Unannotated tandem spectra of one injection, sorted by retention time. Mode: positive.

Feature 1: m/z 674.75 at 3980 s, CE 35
{"mz": [405.86, 550.45, 583.71, 648.38, 652.74, 656.41, 658.60, 661.32, 662.44, 664.80], "I": [29, 35, 23, 23, 32, 18, 37, 100, 19, 36]}

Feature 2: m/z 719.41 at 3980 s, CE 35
{"mz": [406.04, 643.61, 676.05, 685.59, 703.56, 705.38, 706.38, 707.45, 709.12, 709.80], "I": [8, 10, 12, 10, 18, 16, 10, 100, 100, 15]}

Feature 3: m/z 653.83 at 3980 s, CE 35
{"mz": [405.77, 406.55, 550.58, 600.72, 633.50, 635.56, 636.75, 642.64, 643.71, 645.39], "I": [58, 59, 99, 45, 50, 100, 92, 49, 67, 76]}

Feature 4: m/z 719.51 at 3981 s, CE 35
{"mz": [405.77, 551.27, 657.92, 696.83, 698.03, 704.79, 705.50, 707.42, 708.31, 709.28], "I": [9, 8, 10, 16, 11, 13, 13, 100, 9, 90]}

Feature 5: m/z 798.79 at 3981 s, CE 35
{"mz": [739.22, 761.56, 765.52, 781.16, 782.02, 783.77, 784.68, 786.79, 788.89], "I": [41, 52, 77, 100, 79, 58, 48, 43, 56]}

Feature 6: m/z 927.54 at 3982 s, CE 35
{"mz": [810.49, 818.69, 880.32, 881.56, 892.59, 898.76, 903.06, 908.71, 914.00, 915.20], "I": [61, 62, 100, 34, 43, 33, 43, 91, 61, 45]}

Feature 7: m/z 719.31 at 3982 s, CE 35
{"mz": [521.99, 694.78, 697.02, 698.24, 700.68, 703.71, 707.33, 708.17, 709.35, 709.99], "I": [15, 10, 14, 9, 14, 9, 81, 9, 100, 12]}

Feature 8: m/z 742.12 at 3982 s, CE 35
{"mz": [405.94, 588.25, 692.44, 713.39, 723.53, 727.07, 729.15, 730.01, 731.19, 732.78], "I": [27, 31, 63, 61, 38, 29, 32, 56, 100, 34]}

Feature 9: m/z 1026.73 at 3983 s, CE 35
{"mz": [810.67, 831.04, 960.87, 962.83, 989.02, 990.39, 1001.14, 1001.81, 1002.69, 1008.90], "I": [54, 57, 76, 90, 80, 40, 41, 50, 55, 100]}

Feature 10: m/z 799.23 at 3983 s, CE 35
{"mz": [701.40, 762.67, 769.06, 779.34, 781.17, 781.99, 783.22, 785.36, 786.67], "I": [25, 32, 52, 50, 90, 39, 100, 59, 26]}

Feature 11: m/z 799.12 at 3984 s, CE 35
{"mz": [405.79, 731.56, 769.07, 770.07, 771.08, 777.92, 781.20, 782.03, 783.88, 785.21], "I": [58, 76, 61, 83, 100, 60, 69, 69, 75, 67]}

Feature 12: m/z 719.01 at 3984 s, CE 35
{"mz": [406.16, 550.42, 691.56, 698.25, 702.79, 704.78, 705.48, 706.17, 707.48, 709.26], "I": [13, 10, 9, 15, 11, 15, 14, 8, 100, 64]}

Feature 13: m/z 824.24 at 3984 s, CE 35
{"mz": [688.69, 739.26, 770.79, 798.16, 799.02, 804.71, 810.51, 811.33, 812.34, 813.47], "I": [48, 29, 40, 52, 31, 41, 100, 56, 53, 43]}

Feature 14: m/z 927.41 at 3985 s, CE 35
{"mz": [810.62, 818.45, 880.35, 890.68, 891.34, 892.41, 898.80, 903.04, 908.51, 913.51], "I": [63, 31, 50, 28, 24, 31, 31, 63, 100, 47]}

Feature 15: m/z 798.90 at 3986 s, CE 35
{"mz": [724.85, 779.07, 781.58, 783.05, 783.92, 785.34, 788.14, 789.33], "I": [65, 68, 100, 57, 66, 81, 81, 56]}

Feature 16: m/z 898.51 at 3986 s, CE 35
{"mz": [728.10, 810.54, 811.62, 834.98, 837.36, 864.91, 875.07, 876.65, 881.55, 883.00], "I": [36, 95, 51, 36, 37, 69, 39, 66, 100, 71]}

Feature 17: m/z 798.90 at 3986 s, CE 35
{"mz": [405.98, 739.02, 745.67, 769.26, 776.23, 779.26, 781.56, 785.31, 788.32], "I": [45, 45, 52, 83, 48, 64, 100, 39, 62]}

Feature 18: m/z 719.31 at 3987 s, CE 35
{"mz": [550.65, 694.82, 696.32, 701.87, 703.05, 705.42, 706.42, 707.30, 708.07, 709.33], "I": [12, 18, 21, 17, 18, 26, 15, 100, 21, 99]}

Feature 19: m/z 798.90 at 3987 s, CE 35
{"mz": [405.88, 587.93, 766.98, 779.10, 781.52, 784.09, 785.19, 786.97], "I": [41, 30, 38, 34, 100, 42, 47, 64]}

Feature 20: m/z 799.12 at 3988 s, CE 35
{"mz": [739.52, 760.25, 761.05, 769.19, 771.39, 774.63, 779.46, 781.91, 785.31, 788.30], "I": [39, 41, 47, 43, 40, 100, 59, 60, 70, 55]}

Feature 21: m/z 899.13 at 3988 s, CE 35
{"mz": [810.61, 811.79, 821.64, 858.32, 866.74, 874.07, 878.79, 880.83, 881.70, 882.72], "I": [100, 38, 39, 30, 35, 29, 39, 44, 38, 49]}

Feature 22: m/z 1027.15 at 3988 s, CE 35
{"mz": [923.25, 951.92, 960.80, 962.93, 992.81, 994.66, 1000.86, 1001.96, 1006.36, 1008.82], "I": [81, 58, 78, 86, 59, 75, 61, 100, 73, 76]}

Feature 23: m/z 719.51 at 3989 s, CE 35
{"mz": [405.73, 673.50, 683.73, 698.09, 702.49, 704.55, 705.80, 707.25, 709.14, 710.24], "I": [13, 10, 13, 18, 13, 17, 16, 100, 46, 14]}

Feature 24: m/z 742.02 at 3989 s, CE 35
{"mz": [405.88, 583.55, 714.19, 721.55, 727.12, 729.19, 729.91, 731.19, 732.40, 733.17], "I": [26, 32, 41, 40, 80, 46, 39, 93, 100, 31]}

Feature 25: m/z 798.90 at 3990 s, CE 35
{"mz": [405.86, 739.55, 744.80, 745.73, 766.57, 774.53, 778.94, 783.82, 785.22, 788.45], "I": [52, 70, 60, 48, 78, 55, 74, 100, 50, 71]}

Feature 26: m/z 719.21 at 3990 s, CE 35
{"mz": [406.06, 683.66, 694.94, 696.36, 704.28, 705.44, 707.44, 709.20], "I": [12, 9, 12, 10, 6, 23, 100, 67]}

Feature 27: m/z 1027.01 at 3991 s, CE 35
{"mz": [810.70, 960.58, 962.53, 991.90, 1001.25, 1006.49, 1008.67], "I": [30, 99, 35, 34, 35, 52, 100]}

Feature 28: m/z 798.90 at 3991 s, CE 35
{"mz": [405.84, 759.69, 767.10, 771.39, 778.71, 779.69, 784.97, 787.95], "I": [86, 83, 63, 100, 100, 65, 73, 84]}

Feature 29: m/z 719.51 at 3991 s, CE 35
{"mz": [405.80, 688.53, 694.69, 696.04, 704.80, 705.79, 706.97, 707.58, 709.26, 709.92], "I": [23, 28, 52, 36, 43, 24, 84, 100, 84, 32]}

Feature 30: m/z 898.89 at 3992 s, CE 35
{"mz": [809.66, 810.49, 830.77, 835.67, 864.60, 868.81, 869.56, 874.97, 881.27, 883.15], "I": [33, 100, 51, 57, 36, 30, 45, 56, 88, 65]}

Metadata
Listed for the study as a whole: food metagenome, blank sample
Instrument: LTQ-FT (Thermo Fisher Scientific)
Sample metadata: food: Cheese (Parmesan); organism: food metagenome
Dataset: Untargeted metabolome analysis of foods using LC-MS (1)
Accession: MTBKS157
